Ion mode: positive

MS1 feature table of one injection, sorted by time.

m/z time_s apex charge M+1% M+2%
110.018 925 2.4e1 - - -
241.884 925 2.1e1 - - -
647.626 925 1.7e1 - - -
573.509 925 1.4e1 - - -
335.278 925 1.3e1 - - -
616.573 926 2.8e1 - - -
539.516 926 2.8e1 - - -
557.466 926 1.1e1 - - -
618.593 926 3.3e1 - - -
482.460 926 2.4e1 - - -
663.468 926 1.4e1 - - -
710.617 926 9.1e0 - - -
285.911 926 7.1e0 - - -
634.617 927 3.6e1 - - -
588.546 927 3.3e1 - - -
496.480 927 3.1e1 - - -
383.281 927 1.3e1 - - -
465.265 927 1.2e1 - - -
453.792 927 4.0e1 - - -
100.956 927 2.1e1 - - -
584.500 927 2.1e1 - - -
614.546 927 2.0e1 - - -
556.464 927 1.4e1 - - -
526.527 928 5.5e1 - - -
554.561 928 4.6e1 - - -
593.571 928 2.9e1 - - -
678.690 928 2.1e1 - - -
103.960 928 2.1e1 - - -
449.267 928 1.6e1 - - -
436.372 928 1.4e1 - - -
700.676 928 1.3e1 - - -
394.334 928 9.1e0 - - -
146.982 928 3.1e1 - - -
504.443 928 1.5e1 - - -
522.503 929 3.4e1 - - -
539.525 929 3.0e1 - - -
672.634 929 2.8e1 - - -
591.564 929 2.5e1 - - -
117.963 929 2.0e1 - - -
541.210 929 2.0e1 - - -
606.593 930 5.2e1 - - -
562.527 930 5.2e1 1 45 -
578.558 930 4.7e1 - - -
568.576 930 4.0e1 - - -
520.487 930 3.1e1 - - -
637.642 930 2.9e1 - - -
555.557 930 2.7e1 - - -
600.543 930 2.6e1 - - -
556.554 930 2.3e1 - - -
541.554 930 2.2e1 - - -
687.635 930 1.8e1 - - -
136.024 930 1.5e1 - - -
284.916 930 5.1e1 - - -
618.585 930 3.4e1 - - -
644.600 930 3.4e1 - - -
595.583 930 2.9e1 - - -
528.408 930 1.2e1 - - -
467.436 930 1.1e1 - - -
178.991 930 1.0e1 - - -
505.254 931 1.6e1 - - -
508.485 931 3.0e1 - - -
138.979 931 2.5e1 - - -
549.516 931 2.3e1 - - -
492.442 931 2.0e1 - - -
102.126 931 1.3e1 - - -
643.577 931 1.2e1 - - -
639.660 931 1.1e1 - - -
575.541 932 2.0e1 - - -
675.644 932 1.7e1 - - -
117.959 932 1.5e1 - - -
632.613 932 3.3e1 - - -
539.539 932 2.6e1 - - -
521.489 932 1.5e1 - - -
453.784 933 3.3e1 - - -
638.657 933 2.9e1 - - -
101.967 933 1.7e1 - - -
511.501 933 1.4e1 - - -
629.570 933 1.4e1 - - -
587.541 933 1.3e1 - - -
145.957 933 5.4e1 - - -
580.569 933 5.0e1 - - -
520.479 933 3.2e1 - - -
674.648 933 2.6e1 - - -
688.672 933 2.5e1 - - -
497.492 933 1.5e1 - - -
536.519 934 5.0e1 - - -
548.519 934 4.5e1 - - -
165.991 934 3.7e1 - - -
634.622 934 3.5e1 1 60 -
602.547 934 3.0e1 - - -
570.592 934 2.6e1 - - -
686.663 934 2.2e1 - - -
102.092 934 1.3e1 - - -
457.318 934 1.3e1 - - -
327.256 934 8.0e0 - - -
632.604 934 4.6e1 - - -
577.556 934 2.9e1 - - -
114.016 934 2.0e1 - - -
443.341 934 1.3e1 - - -
399.317 935 1.9e1 - - -
495.474 935 1.3e1 - - -
620.598 935 5.0e1 - - -
524.516 935 4.3e1 - - -
567.557 935 3.7e1 - - -
563.524 935 2.6e1 - - -
525.513 935 2.5e1 - - -
494.813 935 2.1e1 - - -
643.602 935 1.6e1 - - -
684.654 935 1.4e1 - - -
554.554 936 4.7e1 - - -
567.569 936 3.2e1 - - -
565.542 936 3.0e1 - - -
591.559 936 2.9e1 - - -
508.476 936 2.9e1 - - -
182.190 936 2.6e1 - - -
528.551 936 1.8e1 - - -
505.247 936 1.5e1 - - -
335.278 936 1.3e1 - - -
113.515 936 1.0e1 - - -
149.030 936 7.1e0 - - -
532.488 936 2.6e1 - - -
352.313 936 7.1e0 - - -
186.977 937 4.7e1 - - -
648.644 937 3.9e1 - - -
621.599 937 3.6e1 - - -
573.518 937 2.1e1 - - -
391.290 937 1.7e1 - - -
715.190 937 1.6e1 - - -
613.550 937 1.2e1 - - -
548.512 937 4.8e1 - - -
534.503 937 3.8e1 - - -
507.264 937 3.4e1 - - -
138.973 937 2.3e1 - - -
244.890 937 1.5e1 - - -
568.573 938 4.7e1 - - -
540.547 938 4.4e1 - - -
664.672 938 3.2e1 - - -
546.500 938 2.9e1 - - -
624.626 938 2.9e1 - - -
570.594 938 2.2e1 - - -
561.511 938 2.0e1 - - -
656.614 938 1.9e1 - - -
466.435 938 1.5e1 - - -
618.598 938 5.0e1 - - -
510.498 938 4.5e1 - - -
588.534 938 4.1e1 - - -
577.542 938 2.6e1 - - -
800.545 938 2.4e1 - - -
690.693 938 2.1e1 - - -
629.561 938 2.0e1 - - -
571.485 938 1.8e1 - - -
675.660 938 1.3e1 - - -
633.435 938 1.0e1 - - -
245.882 939 3.1e1 - - -
286.909 939 1.5e1 - - -
732.722 939 1.5e1 - - -
646.625 939 3.9e1 - - -
115.964 939 3.6e1 - - -
674.648 939 3.2e1 - - -
658.632 939 3.0e1 1 57 -
565.552 939 2.9e1 - - -
556.428 939 9.3e0 - - -
636.627 940 3.9e1 - - -
614.551 940 3.5e1 - - -
648.632 940 3.3e1 - - -
579.562 940 3.0e1 - - -
103.955 940 1.8e1 - - -
530.470 940 1.1e1 - - -
676.671 940 3.8e1 - - -
593.582 940 3.4e1 - - -
665.656 940 2.2e1 - - -
495.462 940 1.4e1 - - -
555.557 941 2.1e1 - - -
795.555 941 1.8e1 - - -
631.601 941 1.7e1 - - -
607.596 941 3.1e1 - - -
658.623 941 2.9e1 - - -
551.535 941 2.9e1 - - -
704.687 941 2.4e1 - - -
639.658 941 2.1e1 - - -
582.587 942 4.3e1 - - -
799.547 942 4.1e1 - - -
595.585 942 2.5e1 - - -
138.981 942 2.4e1 - - -
511.507 942 1.7e1 - - -
494.476 942 1.7e1 - - -
156.995 942 1.1e1 - - -
499.499 942 1.0e1 - - -
149.022 942 1.0e1 - - -
456.456 942 7.7e0 - - -
568.563 942 4.6e1 - - -
565.537 942 3.5e1 - - -
619.595 942 2.9e1 - - -
508.488 942 2.8e1 - - -
612.556 942 2.6e1 - - -
484.479 942 2.2e1 - - -
538.531 943 5.2e1 - - -
313.262 943 2.8e1 - - -
625.641 943 2.6e1 - - -
523.499 943 2.3e1 - - -
686.650 943 2.0e1 - - -
632.612 943 3.9e1 - - -
146.981 943 3.8e1 - - -
688.647 943 2.8e1 - - -
284.909 943 2.6e1 - - -
681.696 943 1.7e1 - - -
667.687 943 1.6e1 - - -
562.534 944 5.0e1 - - -
616.565 944 4.6e1 - - -
596.600 944 4.3e1 - - -
385.343 944 4.1e1 - - -
579.572 944 3.8e1 - - -
539.528 944 3.0e1 - - -
800.503 944 1.7e1 - - -
574.535 944 3.9e1 - - -
692.695 944 2.6e1 - - -
927.232 944 2.2e1 - - -
702.687 944 2.2e1 - - -
380.337 944 1.6e1 - - -
563.530 945 3.2e1 - - -
569.576 945 2.7e1 - - -
545.477 945 1.6e1 - - -
630.590 945 3.5e1 - - -
577.540 945 3.2e1 - - -
567.565 945 3.1e1 - - -
633.615 945 2.7e1 - - -
670.624 945 2.5e1 - - -
413.274 945 2.0e1 - - -
103.956 945 1.6e1 - - -
540.548 946 4.5e1 - - -
512.508 946 4.2e1 - - -
623.625 946 4.0e1 - - -
112.087 946 2.2e1 - - -
438.386 946 1.3e1 - - -
171.151 946 1.0e1 - - -
678.678 946 3.5e1 - - -
647.622 946 2.2e1 - - -
634.626 947 4.8e1 - - -
542.567 947 2.7e1 - - -
165.996 947 2.4e1 - - -
498.496 947 2.3e1 - - -
556.454 947 1.7e1 - - -
531.437 947 1.3e1 - - -
664.657 947 5.3e1 - - -
537.521 947 2.4e1 - - -
313.243 947 2.4e1 - - -
656.605 947 2.1e1 - - -
424.367 947 1.7e1 - - -
624.631 948 3.9e1 - - -
551.529 948 3.7e1 - - -
638.652 948 3.2e1 - - -
145.958 948 3.2e1 - - -
549.516 948 3.0e1 - - -
633.600 948 2.8e1 - - -
674.657 948 2.8e1 - - -
563.541 948 2.6e1 - - -
685.597 948 1.0e1 - - -
648.637 948 4.6e1 - - -
609.614 948 3.4e1 - - -
577.552 948 3.2e1 - - -
617.586 948 3.1e1 - - -
600.541 948 3.0e1 - - -
470.463 949 1.7e1 - - -
609.368 949 1.6e1 - - -
632.601 949 4.9e1 - - -
384.348 949 4.3e1 - - -
574.527 949 4.1e1 - - -
522.497 949 3.8e1 - - -
339.350 949 3.7e1 - - -
510.505 949 3.6e1 - - -
581.571 949 3.5e1 - - -
595.591 949 3.3e1 - - -
560.504 949 3.1e1 - - -
652.664 949 2.6e1 - - -
645.615 949 2.1e1 - - -
673.635 949 1.9e1 - - -
571.468 949 1.4e1 - - -
687.663 949 1.4e1 - - -
494.806 949 1.0e1 - - -
754.682 949 1.0e1 - - -
576.541 950 5.4e1 - - -
596.609 950 5.3e1 - - -
540.546 950 5.1e1 - - -
553.543 950 4.1e1 - - -
113.016 950 3.7e1 - - -
482.462 950 3.1e1 - - -
520.482 950 3.0e1 - - -
639.655 950 1.7e1 - - -
614.549 950 3.3e1 - - -
704.699 950 2.7e1 - - -
385.277 950 2.6e1 - - -
356.200 950 6.7e0 - - -
567.568 951 4.0e1 - - -
587.526 951 2.5e1 - - -
561.524 951 1.8e1 - - -
522.505 951 3.7e1 - - -
625.626 951 2.2e1 - - -
671.612 951 1.6e1 - - -
486.503 951 1.3e1 - - -
707.739 951 1.0e1 - - -
224.995 951 9.2e0 - - -
568.570 952 5.3e1 - - -
611.618 952 2.1e1 - - -
644.595 952 3.2e1 - - -
528.554 952 1.8e1 - - -
380.344 952 1.5e1 - - -
624.628 953 4.9e1 - - -
645.594 953 2.6e1 - - -
536.515 953 5.3e1 - - -
548.515 953 4.9e1 - - -
526.533 953 4.0e1 - - -
927.232 953 2.5e1 - - -
145.953 953 2.4e1 - - -
596.599 954 4.9e1 - - -
443.325 954 2.0e1 - - -
101.010 954 1.4e1 - - -
149.024 954 1.1e1 - - -
182.968 954 5.0e1 - - -
141.984 954 4.8e1 - - -
584.606 954 2.4e1 - - -
670.612 954 2.3e1 - - -
100.008 954 2.3e1 - - -
102.127 954 1.8e1 - - -
701.633 954 1.6e1 - - -
498.500 955 3.3e1 - - -
635.625 955 2.9e1 - - -
647.616 955 2.1e1 - - -
124.087 955 1.2e1 - - -
622.628 955 5.4e1 - - -
616.580 955 5.1e1 - - -
560.511 955 4.3e1 - - -
574.533 955 3.8e1 - - -
642.591 955 3.2e1 - - -
688.665 955 2.9e1 - - -
535.495 955 2.2e1 - - -
663.453 955 1.8e1 - - -
562.526 956 5.1e1 - - -
574.517 956 4.6e1 - - -
707.721 956 1.1e1 - - -
648.633 956 4.3e1 - - -
605.576 956 3.7e1 - - -
639.626 956 2.0e1 - - -
659.606 956 1.9e1 - - -
101.506 956 1.6e1 - - -
602.568 957 5.1e1 - - -
111.520 957 4.9e1 - - -
660.640 957 4.2e1 - - -
666.678 957 2.7e1 - - -
598.523 957 2.1e1 - - -
715.209 957 1.9e1 - - -
693.706 957 1.6e1 - - -
453.782 957 1.4e1 - - -
357.261 957 3.1e1 - - -
688.676 957 2.4e1 - - -
626.548 957 1.9e1 - - -
641.590 957 1.5e1 - - -
508.481 958 3.2e1 - - -
718.708 958 2.6e1 - - -
103.955 958 1.9e1 - - -
616.568 958 4.8e1 - - -
662.649 958 4.3e1 - - -
567.560 958 3.5e1 - - -
933.614 958 3.2e1 - - -
621.606 958 2.8e1 - - -
631.585 958 2.5e1 - - -
526.410 958 1.3e1 - - -
628.577 959 3.3e1 - - -
546.496 959 2.8e1 - - -
541.560 959 1.9e1 - - -
726.675 959 1.4e1 - - -
636.642 959 4.9e1 - - -
638.644 959 4.4e1 - - -
551.524 959 3.8e1 - - -
649.629 959 3.1e1 - - -
539.539 959 2.5e1 - - -
532.477 959 2.3e1 - - -
611.496 959 1.1e1 - - -
610.618 960 4.9e1 - - -
630.590 960 4.4e1 - - -
243.884 960 3.8e1 - - -
609.609 960 3.3e1 - - -
561.512 960 2.7e1 - - -
543.569 960 9.1e0 - - -
582.586 960 5.3e1 - - -
595.596 960 3.7e1 - - -
658.632 960 2.6e1 - - -
521.484 960 2.5e1 - - -
686.655 960 2.5e1 - - -
939.608 960 2.0e1 - - -
708.499 960 1.5e1 - - -
397.290 960 1.5e1 - - -
675.646 961 2.3e1 - - -
556.577 961 2.1e1 - - -
702.660 961 2.1e1 - - -
136.022 961 1.8e1 - - -
142.990 961 1.7e1 - - -
624.642 961 4.5e1 - - -
605.572 961 3.7e1 - - -
525.514 961 3.5e1 - - -
512.508 961 3.3e1 - - -
